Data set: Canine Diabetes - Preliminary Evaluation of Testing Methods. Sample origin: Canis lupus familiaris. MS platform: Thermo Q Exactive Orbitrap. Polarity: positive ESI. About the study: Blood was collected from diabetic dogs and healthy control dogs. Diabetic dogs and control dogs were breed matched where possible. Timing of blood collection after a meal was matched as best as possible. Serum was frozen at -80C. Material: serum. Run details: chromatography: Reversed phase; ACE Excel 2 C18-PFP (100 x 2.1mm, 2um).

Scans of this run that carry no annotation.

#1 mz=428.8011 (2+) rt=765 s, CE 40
Peak m/z	height
76.4646	45
92.4679	49
102.8422	44
143.3860	48
165.0901	100
165.5687	50
212.5035	52
273.0002	54
409.6350	49
491.7117	53
667.4243	66

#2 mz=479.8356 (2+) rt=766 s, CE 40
Peak m/z	height
67.9863	24
81.0312	26
89.0598	63
99.0587	28
103.0756	32
125.9724	27
140.0575	23
221.9504	26
249.8084	27
265.4944	24
440.2082	26
725.4631	100
783.5024	45
827.5283	45
898.2392	33

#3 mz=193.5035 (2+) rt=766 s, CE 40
Peak m/z	height
52.6159	11
53.4892	10
58.0653	16
67.5976	11
78.0273	10
82.4999	10
84.1427	10
84.7724	11
92.6261	11
102.9481	86
125.9642	73
135.0435	77
143.9748	48
155.9739	100
245.4181	11
249.0504	11
255.0389	10
303.8113	11

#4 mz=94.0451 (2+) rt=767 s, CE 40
Peak m/z	height
59.5214	19
68.5266	13
71.0291	100
71.5298	12
72.0281	9
80.0344	58
80.5350	10
81.0329	5
82.5369	12
91.5425	5
118.0348	4

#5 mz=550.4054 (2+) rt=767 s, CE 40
Peak m/z	height
85.0649	4
87.0441	17
87.0805	5
89.0596	100
101.0596	7
101.0963	24
103.0753	29
115.1121	5
131.1068	5
133.0861	18
145.1222	14
147.1018	18
159.1381	26
189.1490	5
191.1274	5
203.1640	16
205.1445	5
1040.5341	4

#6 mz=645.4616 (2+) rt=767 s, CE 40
Peak m/z	height
89.0597	100
92.0829	14
101.0599	10
101.0958	18
103.0752	33
115.1119	6
117.0911	6
131.1067	7
133.0855	35
145.1220	7
147.1022	28
159.1379	34
173.1530	7
177.1127	6
191.1277	16
203.1648	6
205.1434	10
942.8867	5

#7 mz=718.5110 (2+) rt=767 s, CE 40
Peak m/z	height
101.0591	52
103.0752	100
107.0943	50
133.0862	72
145.1227	68
147.1017	69
159.1376	51
191.1277	52
205.1429	64
222.1717	52
244.4335	48
337.8383	55
420.0246	52
530.8465	50
710.2773	54

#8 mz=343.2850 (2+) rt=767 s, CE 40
Peak m/z	height
50.6146	12
54.0897	12
60.0809	18
72.7957	12
76.6693	12
82.0652	17
86.0966	60
124.9999	52
158.9987	12
169.2972	12
172.4073	13
180.5811	13
184.0728	100
191.0383	13
264.2690	67
282.9627	13
584.4658	15

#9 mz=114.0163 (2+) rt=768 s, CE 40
Peak m/z	height
59.5214	10
62.0238	4
68.5265	7
71.0291	100
71.5296	6
74.0599	6
80.0344	53
82.5371	23
89.0396	4
90.0007	8
91.0008	10
91.5425	5
99.0060	12
100.0059	9
121.9661	7
123.9643	4

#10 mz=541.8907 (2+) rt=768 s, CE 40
Peak m/z	height
87.0441	9
89.0596	100
101.0961	9
103.0753	18
133.0860	12
145.1221	13
145.8667	7
147.1014	12
159.1376	31
184.0722	8
285.3381	7
561.9255	8
1053.7484	8
1059.4464	10

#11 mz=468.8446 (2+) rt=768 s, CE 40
Peak m/z	height
89.0597	100
103.0752	37
141.3730	25
149.6988	26
174.9027	22
179.2330	22
181.8333	24
184.8217	28
195.3460	22
221.6450	24
237.6024	23
280.9464	23
380.5561	26
532.6016	27
708.9333	26

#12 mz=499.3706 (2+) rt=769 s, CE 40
Peak m/z	height
87.0440	12
87.0804	7
89.0597	100
101.0594	8
101.0919	8
103.0755	41
115.1115	27
117.0906	9
133.0855	25
147.1018	13
159.1384	14
173.1530	28
181.0889	7
189.0113	6
210.5547	7
295.7883	7
531.3900	7
940.7086	7

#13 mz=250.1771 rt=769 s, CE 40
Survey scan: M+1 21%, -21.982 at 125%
Peak m/z	height
50.3033	41
51.9677	35
54.8566	52
88.2417	41
93.6956	45
104.9129	40
250.1780	100

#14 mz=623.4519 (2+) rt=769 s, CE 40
Peak m/z	height
87.0441	15
89.0596	100
101.0595	16
101.0964	17
103.0755	26
107.6351	4
115.1116	5
133.0861	26
145.1221	18
147.1017	16
159.1384	16
177.1117	5
203.1647	7
205.1433	6
291.4620	4
334.8683	4
536.6409	5
698.9227	4

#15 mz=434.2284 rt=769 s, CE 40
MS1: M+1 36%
Peak m/z	height
59.0315	11
61.0107	11
67.0543	6
73.0468	10
75.0262	13
77.0418	100
79.0210	27
91.0575	58
92.0818	7
93.0368	55
100.0577	6
105.0731	6
222.7559	6
378.1942	7
411.2116	9

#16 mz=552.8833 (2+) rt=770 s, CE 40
Peak m/z	height
82.7723	17
89.0596	100
92.1599	18
101.6538	19
137.1176	20
159.1368	22
164.7712	19
179.2302	19
221.4608	22
335.8158	23
375.4065	22
430.1263	20
570.4996	20
769.4894	36
814.5176	24
827.5245	27
871.5536	42
872.5562	27

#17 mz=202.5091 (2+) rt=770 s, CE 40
Peak m/z	height
52.2123	57
55.6694	66
62.1391	76
65.1830	63
87.5100	64
101.5886	61
155.9757	100
169.6172	66
206.6142	68
269.4772	62
304.3184	80
311.7426	72
323.5624	64

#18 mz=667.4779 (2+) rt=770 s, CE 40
Peak m/z	height
100.3130	40
101.0596	100
103.0755	54
111.3165	40
115.1119	44
116.5040	41
133.0860	89
147.1020	58
201.0675	45
609.7562	48
818.2396	53
1313.4406	56

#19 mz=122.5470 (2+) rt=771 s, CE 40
Peak m/z	height
56.9651	78
58.5048	10
67.5100	38
70.0126	9
76.5151	38
79.0177	86
79.5196	3
85.5204	5
88.0231	100
88.5251	4
90.5259	9
97.0283	8
99.5309	8

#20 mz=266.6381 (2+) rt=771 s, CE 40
Peak m/z	height
55.7183	56
56.6473	61
56.9650	81
114.4798	74
138.5294	100
166.4077	64
170.5314	79
183.0417	67
210.9200	73
260.9982	70

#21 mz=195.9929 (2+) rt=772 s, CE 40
Peak m/z	height
51.9402	44
67.9348	37
68.9428	19
72.9370	19
84.9375	20
92.0835	21
102.9479	49
103.9561	19
113.9634	36
125.9638	58
126.9718	44
131.9740	20
143.9746	47
149.9615	57
155.9741	100
167.9712	38
172.9779	20
178.9908	42

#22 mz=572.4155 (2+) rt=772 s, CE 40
Peak m/z	height
85.1014	11
86.0963	12
87.0441	8
89.0595	100
103.0756	26
117.0916	9
117.3211	7
133.0859	47
147.1020	7
159.1382	6
177.1131	11
184.0731	10
189.0409	6
353.4370	7
450.4264	7
501.4962	7
555.4130	10
774.3271	7

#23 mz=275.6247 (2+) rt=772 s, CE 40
Peak m/z	height
59.0488	44
64.6616	47
69.0700	44
71.8350	45
85.0059	46
87.6724	52
92.0753	100
116.3192	47
183.1283	45
247.5338	54
538.5540	57

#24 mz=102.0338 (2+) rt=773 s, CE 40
Peak m/z	height
56.9651	23
59.0606	21
60.0448	100
61.0397	10
61.0479	4
67.5100	11
76.5151	12
79.0179	7
88.0231	10

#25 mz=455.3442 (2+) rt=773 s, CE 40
Peak m/z	height
65.6857	9
75.9234	9
87.0804	10
89.0595	100
92.0827	20
101.0600	19
101.0961	12
103.0756	50
103.6842	9
129.3346	9
135.5392	10
147.1018	11
159.1384	33
164.0226	9
172.3250	9
176.1976	9
481.0680	11
532.1532	11

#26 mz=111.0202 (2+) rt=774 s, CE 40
Peak m/z	height
77.7112	3
87.0040	50
88.0041	78
88.5027	5
89.0018	14
96.0094	16
97.0096	100
97.5112	6
98.0070	12
98.5817	3
99.5124	6
106.0150	6
113.9635	18
115.9639	28
116.9723	5
117.9598	3
131.9741	14
133.9745	8

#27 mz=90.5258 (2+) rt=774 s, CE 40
Peak m/z	height
51.8146	95
55.4067	84
55.7556	81
61.8107	85
88.3171	100
114.4850	90
116.2538	91
139.4198	73
163.5276	89

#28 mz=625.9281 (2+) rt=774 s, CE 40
Peak m/z	height
87.0441	16
89.0596	100
98.0512	12
103.0751	16
115.8559	13
150.6439	13
151.1192	12
158.7933	12
532.9155	13
617.7438	13

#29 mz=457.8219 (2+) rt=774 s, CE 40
Peak m/z	height
70.5469	40
128.7326	44
171.0552	47
347.0731	42
416.7069	45
541.2984	43
623.3966	55
681.4338	100

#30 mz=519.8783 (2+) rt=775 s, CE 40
Peak m/z	height
86.0964	39
89.0595	14
98.9842	4
103.0752	7
124.9997	27
184.0733	100

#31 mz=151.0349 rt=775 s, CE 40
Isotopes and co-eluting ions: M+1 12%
Peak m/z	height
78.9988	5
87.0040	3
88.0041	82
97.0096	100
106.0146	12
111.0202	8
115.9639	25
116.9720	9
133.9745	14
138.9799	3

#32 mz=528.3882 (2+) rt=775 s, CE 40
Peak m/z	height
73.0283	8
85.1013	14
87.0438	9
87.0803	9
89.0596	100
101.0599	20
101.0960	10
103.0756	38
115.1115	6
133.0855	35
147.1012	22
159.1383	23
161.1171	6
177.1125	6
191.1283	9
205.1445	5
511.3849	17
825.0005	5

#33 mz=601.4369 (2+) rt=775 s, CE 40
Peak m/z	height
87.0441	10
89.0596	100
101.0599	10
101.0961	20
103.0755	24
115.1121	7
131.1069	6
133.0860	25
145.1227	6
147.1018	23
159.1382	22
177.1120	6
191.1276	7
205.1435	6
217.1793	7
676.5192	5
684.1515	5
1131.7518	6

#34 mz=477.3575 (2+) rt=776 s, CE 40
Peak m/z	height
73.3615	44
78.6515	41
89.0596	90
92.0828	100
93.6317	40
103.0751	68
190.9859	46
246.5533	46
299.5640	41
501.7616	52
951.2530	57

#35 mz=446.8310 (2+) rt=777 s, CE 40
Peak m/z	height
71.0126	76
82.1993	82
111.3266	71
112.4797	74
114.1044	81
146.1452	87
149.8327	76
167.6739	76
267.8199	83
541.1855	99
761.0634	100

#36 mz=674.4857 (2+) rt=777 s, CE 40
Peak m/z	height
101.0597	22
101.0927	21
103.0755	100
133.0861	96
136.2564	16
145.1219	57
147.1012	34
159.1373	26
164.5878	17
177.1117	23
180.4282	17
185.7726	16
203.1639	33
215.9957	15
240.7763	16
739.3658	17
799.0641	21
1346.6051	17

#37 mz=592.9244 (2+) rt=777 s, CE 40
Peak m/z	height
87.0442	13
87.0763	10
89.0595	100
101.0960	15
103.0756	20
125.7914	8
133.0861	19
147.1019	9
159.1385	11
332.4178	9
508.9661	10
557.4463	10
595.6993	10
710.5922	10
722.0378	11
784.1693	9

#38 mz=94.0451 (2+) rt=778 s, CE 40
Peak m/z	height
59.5213	16
68.5264	16
71.0291	100
71.5297	15
72.0280	8
80.0344	62
80.5349	7
82.5371	15
92.0761	4
100.0243	6

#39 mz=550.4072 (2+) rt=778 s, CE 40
Peak m/z	height
87.0436	12
87.0760	10
89.0597	100
101.0595	17
103.0752	24
104.1067	15
128.5484	10
133.0860	18
147.1013	10
169.0219	9
174.4935	10
328.3818	12
405.2892	12
592.7259	12
904.5400	12
955.7781	12

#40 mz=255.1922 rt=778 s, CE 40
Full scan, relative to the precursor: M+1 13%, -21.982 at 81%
Peak m/z	height
66.2973	12
67.5808	11
72.3307	11
125.2300	11
138.7417	12
167.9812	12
255.1918	100

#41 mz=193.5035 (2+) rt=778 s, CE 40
Peak m/z	height
52.2567	8
59.4580	9
65.2020	10
74.3002	9
84.9376	19
86.7893	10
92.0844	10
102.9483	53
107.0486	8
120.9592	12
125.9642	56
135.0442	61
143.9747	52
155.9740	100
178.9911	33
199.8683	11
268.5694	9
314.6736	11

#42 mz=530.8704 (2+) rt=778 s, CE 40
Peak m/z	height
89.0599	96
121.0268	67
183.5519	58
198.6734	59
299.9822	63
319.4831	70
356.0880	62
871.5544	100
872.5531	100
930.5842	94
949.6890	79

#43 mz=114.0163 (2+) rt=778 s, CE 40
Peak m/z	height
59.5213	12
68.5265	7
71.0291	100
71.5300	6
74.0599	6
80.0344	51
82.5370	16
90.0011	6
91.0006	8
99.0058	14
100.0060	10
100.0244	4
119.9575	4
121.9661	8
123.9644	5
137.9675	3

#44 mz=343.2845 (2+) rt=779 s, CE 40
Peak m/z	height
86.0963	62
98.8408	11
100.7988	10
124.9997	42
127.6908	11
184.0738	100
198.6625	12
221.0032	13
264.2676	52
277.1787	10
301.2037	11
463.6723	11
514.5605	14

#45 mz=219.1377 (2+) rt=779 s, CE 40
Peak m/z	height
54.2601	66
94.5615	68
117.1916	62
153.9368	100
169.0956	73
225.8638	65
295.0521	64

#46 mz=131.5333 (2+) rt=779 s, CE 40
Peak m/z	height
78.9985	3
87.0040	9
88.0043	64
89.0020	15
97.0095	100
97.5115	5
98.0072	25
99.5120	24
100.5100	6
106.0146	13
107.0122	4
108.5174	11
115.9638	22
116.9719	8
117.9594	6
133.9744	15
135.9698	4
138.9798	4

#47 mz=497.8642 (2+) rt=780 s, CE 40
Peak m/z	height
89.0596	100
103.0751	39
115.4719	17
129.0363	16
159.1376	32
210.1203	15
231.8569	18
231.8786	16
262.9680	17

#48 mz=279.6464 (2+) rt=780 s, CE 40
Peak m/z	height
56.9649	43
86.0964	37
92.0753	21
124.9997	37
138.5300	100
154.9411	32
166.5423	28
172.9520	92
184.0733	28
190.9623	30
192.9117	42
210.9213	77
240.0999	36
279.6464	34
317.0063	21
337.2037	85
473.1979	42
523.2251	25

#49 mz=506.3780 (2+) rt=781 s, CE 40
Peak m/z	height
73.0282	10
86.0964	9
87.0443	13
87.0803	37
89.0595	100
89.3393	8
101.0595	14
101.0957	16
103.0751	75
115.1115	13
121.3472	8
131.1057	8
133.0860	14
145.1220	9
147.1018	11
159.1375	19
390.2734	8
871.8357	8

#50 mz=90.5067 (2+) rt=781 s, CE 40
Peak m/z	height
67.9602	85
102.9948	85
109.3749	94
146.3331	100
179.5022	88

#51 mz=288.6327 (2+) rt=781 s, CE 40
Peak m/z	height
52.2200	27
55.0546	65
61.1984	26
67.0544	57
69.0701	33
81.0701	38
86.0964	46
95.0860	35
116.3335	27
121.3763	27
124.0869	100
124.9991	46
184.0735	46
213.9416	37
218.2869	30
256.8874	27
271.9831	33
507.7411	28

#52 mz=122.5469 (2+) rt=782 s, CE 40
Peak m/z	height
56.9650	74
58.5047	8
67.5099	34
70.0125	7
76.5152	37
79.0179	76
85.5206	6
88.0231	100
88.5250	4
90.5258	8
97.0285	10
99.5309	10

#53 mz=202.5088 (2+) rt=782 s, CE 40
Peak m/z	height
63.0591	80
123.8630	75
125.9648	100
345.1012	86
396.8349	79

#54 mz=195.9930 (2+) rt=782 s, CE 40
Peak m/z	height
51.9402	65
67.9349	31
68.9427	49
72.9370	50
84.9375	15
85.9453	17
102.9482	67
103.9557	38
113.9633	57
125.9638	52
126.9714	32
131.9740	34
143.9746	35
149.9613	60
153.9588	31
155.9741	100
172.9770	17
178.9909	32

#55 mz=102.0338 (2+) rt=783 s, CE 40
Peak m/z	height
56.9651	18
59.0606	21
60.0447	100
61.0398	12
61.0480	4
67.5100	6
76.5151	11
79.0178	6
88.0231	9

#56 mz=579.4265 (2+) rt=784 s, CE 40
Peak m/z	height
87.0440	10
89.0596	100
91.8622	9
101.0596	22
101.0964	11
103.0755	59
114.6060	9
133.0854	39
145.4776	10
147.1012	19
159.1382	35
217.1790	11
280.5670	11
505.0724	11
719.6804	12
864.0960	13
1002.8500	13

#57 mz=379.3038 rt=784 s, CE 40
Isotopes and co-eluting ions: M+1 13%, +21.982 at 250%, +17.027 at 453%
Peak m/z	height
53.9970	82
54.5269	82
77.8382	100
79.6588	74
85.1011	99
101.8367	80
164.6203	95
236.9400	92

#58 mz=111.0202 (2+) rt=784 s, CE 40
Peak m/z	height
83.5355	4
87.0040	52
87.5057	7
88.0043	73
96.0095	19
97.0095	100
98.0074	19
99.5121	6
106.0156	6
108.5180	5
113.9643	23
115.9639	25
116.9723	6
131.9747	5
133.9752	8
157.3206	5
167.8772	5
187.9484	4

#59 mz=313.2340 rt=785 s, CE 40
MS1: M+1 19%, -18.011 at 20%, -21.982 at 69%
Peak m/z	height
56.9649	8
79.0547	10
86.0963	13
95.0855	13
96.9158	6
104.1068	15
119.0360	6
124.9998	9
184.0733	14
313.2355	100

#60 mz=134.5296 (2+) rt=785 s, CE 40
Peak m/z	height
90.0008	64
90.5025	4
91.0007	30
99.0060	100
99.5078	7
100.0059	59
101.5086	29
102.5084	19
108.0112	11
109.0110	11
110.5138	8
111.5136	7
119.9571	18
120.9649	10
121.9570	14
121.9660	5
137.9671	15
139.9670	7

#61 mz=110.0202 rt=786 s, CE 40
Peak m/z	height
72.9372	5
74.9976	5
84.0030	14
86.0069	3
87.0040	100
88.0040	20
96.0095	28
97.0095	36
106.0146	3

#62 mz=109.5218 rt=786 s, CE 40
Peak m/z	height
71.9404	3
72.9371	5
74.9977	13
77.9984	5
84.0028	7
86.0066	6
87.0040	100
90.9477	4
96.0095	31

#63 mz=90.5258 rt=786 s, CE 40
Peak m/z	height
53.3030	85
53.7293	100
58.8627	84
60.9262	88
78.0150	82

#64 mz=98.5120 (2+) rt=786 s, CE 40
Peak m/z	height
56.0498	30
57.0451	100
57.0531	40
58.3724	22
62.4602	30
72.0442	34
92.8766	24
104.1149	28
133.5504	23
147.0149	23

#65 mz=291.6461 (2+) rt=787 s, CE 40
Peak m/z	height
56.9651	48
67.0545	25
86.0964	63
91.0543	19
104.1068	100
124.9998	30
129.5239	20
131.0014	21
138.5295	89
149.0123	18
157.5376	49
166.5428	24
184.0735	75
198.9672	29
240.0995	19
282.6407	20
291.6466	64
343.1930	36

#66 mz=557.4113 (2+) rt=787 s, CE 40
Peak m/z	height
86.0966	14
88.2264	9
89.0597	100
101.0600	12
101.0961	21
103.0755	54
104.1068	61
115.1120	14
147.1017	13
159.1377	18
185.2548	9
231.2817	9
267.1681	11
340.5579	10
422.8653	10
499.2226	10
573.9135	10
1068.3339	11

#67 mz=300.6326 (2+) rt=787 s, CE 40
Peak m/z	height
60.0810	15
67.0545	14
79.0542	13
81.0699	13
86.0965	100
91.0542	16
104.1070	79
124.9997	38
131.0005	22
138.5300	26
140.9841	20
155.0002	13
157.5372	13
167.0003	14
169.0157	12
184.0731	81
240.0994	16
279.6475	19

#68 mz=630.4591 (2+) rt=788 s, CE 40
Peak m/z	height
87.0440	27
89.0595	100
101.0596	10
101.0966	10
103.0755	45
115.1114	9
117.0912	9
133.0856	41
145.1220	9
147.1013	13
159.1383	12
161.4859	7
169.5628	8
177.1118	10
178.7384	7
191.1275	9
205.1445	9
947.4140	8

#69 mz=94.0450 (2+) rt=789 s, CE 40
Peak m/z	height
54.0341	6
59.5213	17
68.5266	14
71.0291	100
71.5299	13
72.0279	8
80.0344	63
80.5351	10
81.0331	4
82.5371	17
96.0443	3

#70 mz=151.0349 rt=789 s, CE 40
Peak m/z	height
67.9350	3
78.9989	3
87.0041	6
88.0041	77
97.0096	100
106.0146	11
111.0202	10
115.9638	20
116.9722	10
133.9745	15
138.9795	5

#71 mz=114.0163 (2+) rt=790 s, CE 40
Peak m/z	height
59.5213	11
68.5263	8
71.0291	100
71.5296	8
74.0600	9
80.0343	48
80.5348	5
82.5371	20
90.0005	14
91.0008	11
99.0061	20
100.0059	10
119.9568	3
121.9572	5
121.9660	8
123.9642	6

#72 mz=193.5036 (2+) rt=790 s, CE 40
Peak m/z	height
55.7945	8
58.0654	11
75.4312	9
81.8254	9
84.9375	22
92.0762	12
102.9482	75
107.8483	8
108.9892	9
120.9591	11
125.9643	55
135.0434	76
142.7706	8
143.9745	64
155.9749	100
178.9900	15
280.1345	9
321.5289	9

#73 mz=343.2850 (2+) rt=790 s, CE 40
Peak m/z	height
53.9549	13
55.7090	11
60.0810	18
69.9410	10
82.0651	21
86.0963	82
87.0997	11
92.0762	19
124.9997	57
184.0730	100
231.6903	12
264.2685	95
450.0013	14
490.1343	13
521.2897	13
559.0823	12

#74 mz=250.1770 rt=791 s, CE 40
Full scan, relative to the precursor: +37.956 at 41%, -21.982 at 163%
Peak m/z	height
165.9755	22
204.0471	21
220.7420	21
250.1779	100
